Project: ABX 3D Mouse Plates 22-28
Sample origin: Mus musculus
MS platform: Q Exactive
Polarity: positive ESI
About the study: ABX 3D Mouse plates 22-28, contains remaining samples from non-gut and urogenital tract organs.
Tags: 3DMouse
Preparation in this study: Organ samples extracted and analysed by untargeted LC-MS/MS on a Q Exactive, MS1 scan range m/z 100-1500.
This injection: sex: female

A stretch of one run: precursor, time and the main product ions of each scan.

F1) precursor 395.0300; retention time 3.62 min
```text
349.0287 (140)
352.0127 (51)
367.0380 (999)
368.0399 (108)
370.0259 (56)
385.0487 (983)
```

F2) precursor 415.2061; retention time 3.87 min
```text
58.9696 (12)
62.9820 (16)
80.9478 (22)
127.1654 (14)
129.0284 (84)
141.8195 (14)
212.9439 (16)
397.1969 (205)
415.2063 (999)
```

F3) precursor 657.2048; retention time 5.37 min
```text
111.9355 (20)
498.1481 (39)
557.1653 (247)
558.1641 (36)
616.1765 (999)
617.1805 (142)
```

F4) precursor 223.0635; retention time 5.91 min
```text
84.9599 (999)
172.9955 (292)
176.9803 (594)
199.9963 (557)
223.0630 (491)
```

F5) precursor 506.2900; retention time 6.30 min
```text
70.0289 (28)
83.0856 (23)
88.0393 (999)
95.0855 (25)
97.1012 (23)
98.9840 (45)
109.1012 (23)
155.0103 (255)
195.0029 (105)
247.2427 (27)
265.2522 (85)
313.2736 (24)
```

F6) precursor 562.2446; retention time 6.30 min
```text
86.0963 (48)
136.9314 (24)
154.9418 (40)
172.9521 (104)
184.0731 (689)
192.9580 (40)
210.9673 (185)
228.9785 (102)
286.0022 (24)
321.1094 (24)
363.7454 (25)
401.1777 (25)
457.1992 (246)
475.2126 (999)
476.2171 (43)
494.8319 (24)
532.2359 (94)
562.2436 (29)
```

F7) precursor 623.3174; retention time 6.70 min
```text
66.8903 (27)
67.9830 (29)
86.0966 (179)
184.0732 (999)
185.0763 (65)
220.8635 (37)
279.7317 (32)
282.9715 (31)
283.0193 (118)
283.9576 (35)
285.9630 (42)
341.3036 (66)
493.0112 (38)
545.1075 (33)
```

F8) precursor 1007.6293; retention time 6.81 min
```text
62.0604 (102)
72.9016 (48)
89.8769 (63)
90.0669 (52)
184.9913 (61)
228.9819 (62)
310.3100 (79)
341.3048 (999)
464.3134 (103)
482.3229 (67)
566.6448 (58)
767.5450 (70)
```

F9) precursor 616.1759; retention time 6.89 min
```text
99.9823 (67)
104.1069 (306)
156.9592 (59)
179.0287 (58)
342.2598 (70)
348.1636 (61)
498.1506 (102)
543.7540 (70)
557.1640 (428)
616.1760 (999)
```

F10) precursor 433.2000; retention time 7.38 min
```text
55.9348 (57)
56.9425 (24)
70.9579 (56)
72.9372 (158)
81.0334 (22)
90.9476 (60)
108.9582 (21)
128.9628 (26)
144.9581 (26)
146.9732 (60)
154.9788 (25)
165.0001 (20)
169.0259 (69)
172.9892 (29)
175.0203 (23)
178.9787 (124)
184.9888 (21)
192.9935 (27)
196.9892 (26)
213.0364 (32)
357.1509 (63)
358.1695 (74)
359.1666 (999)
360.1698 (86)
415.1934 (94)
```

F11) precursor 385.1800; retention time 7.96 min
```text
55.9348 (146)
72.9377 (120)
83.0856 (88)
90.9480 (132)
91.0543 (73)
91.9103 (68)
91.9155 (59)
93.0136 (57)
95.0858 (89)
151.0489 (63)
383.1676 (104)
385.1823 (999)
```

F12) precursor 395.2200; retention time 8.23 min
```text
116.9720 (252)
116.9843 (206)
131.0001 (174)
140.0002 (91)
142.9999 (114)
145.0154 (140)
157.0158 (99)
158.9950 (364)
167.0364 (82)
170.9946 (186)
173.0107 (504)
174.9898 (502)
177.0057 (335)
181.0528 (164)
185.0101 (156)
187.0265 (189)
189.0054 (557)
191.0212 (137)
195.0675 (133)
199.0258 (137)
203.0213 (176)
209.0833 (130)
313.1670 (397)
330.1801 (147)
331.1774 (999)
332.1820 (93)
349.1883 (464)
354.1949 (96)
```

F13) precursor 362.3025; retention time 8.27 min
```text
80.9480 (107)
90.9766 (89)
139.9110 (72)
176.9618 (66)
362.3028 (999)
```

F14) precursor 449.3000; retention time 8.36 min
```text
71.0859 (24)
91.9119 (31)
98.9840 (311)
117.0531 (24)
155.0103 (838)
182.0433 (24)
183.0414 (999)
347.2365 (31)
```

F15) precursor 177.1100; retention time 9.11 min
```text
87.9225 (52)
88.0214 (118)
89.0596 (209)
91.9109 (59)
119.0489 (79)
135.0919 (69)
135.9270 (81)
136.0870 (193)
153.9380 (166)
177.1134 (999)
```

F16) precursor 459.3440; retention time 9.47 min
```text
57.0703 (75)
91.9113 (81)
235.0515 (448)
291.1139 (288)
347.1760 (753)
348.1816 (62)
372.0817 (59)
394.2481 (64)
403.2421 (65)
459.3431 (999)
```

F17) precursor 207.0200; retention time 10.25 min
```text
115.9640 (999)
116.9720 (20)
133.9745 (256)
156.9910 (35)
165.1133 (36)
165.9907 (86)
184.0018 (120)
```

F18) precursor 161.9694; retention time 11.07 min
```text
63.0678 (784)
145.0009 (999)
```

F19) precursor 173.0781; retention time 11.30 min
```text
52.0142 (44)
55.0515 (35)
118.9667 (57)
173.0784 (999)
```

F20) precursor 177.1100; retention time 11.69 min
```text
70.0100 (55)
88.0216 (106)
89.0597 (740)
136.0870 (104)
177.1137 (999)
```

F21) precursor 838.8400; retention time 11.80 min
```text
90.9766 (491)
158.9640 (598)
184.0734 (45)
226.9514 (999)
294.9379 (53)
362.9258 (185)
430.9121 (99)
```

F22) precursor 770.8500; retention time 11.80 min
```text
90.9766 (491)
158.9639 (525)
226.9513 (999)
294.9379 (60)
362.9263 (117)
430.9115 (26)
```
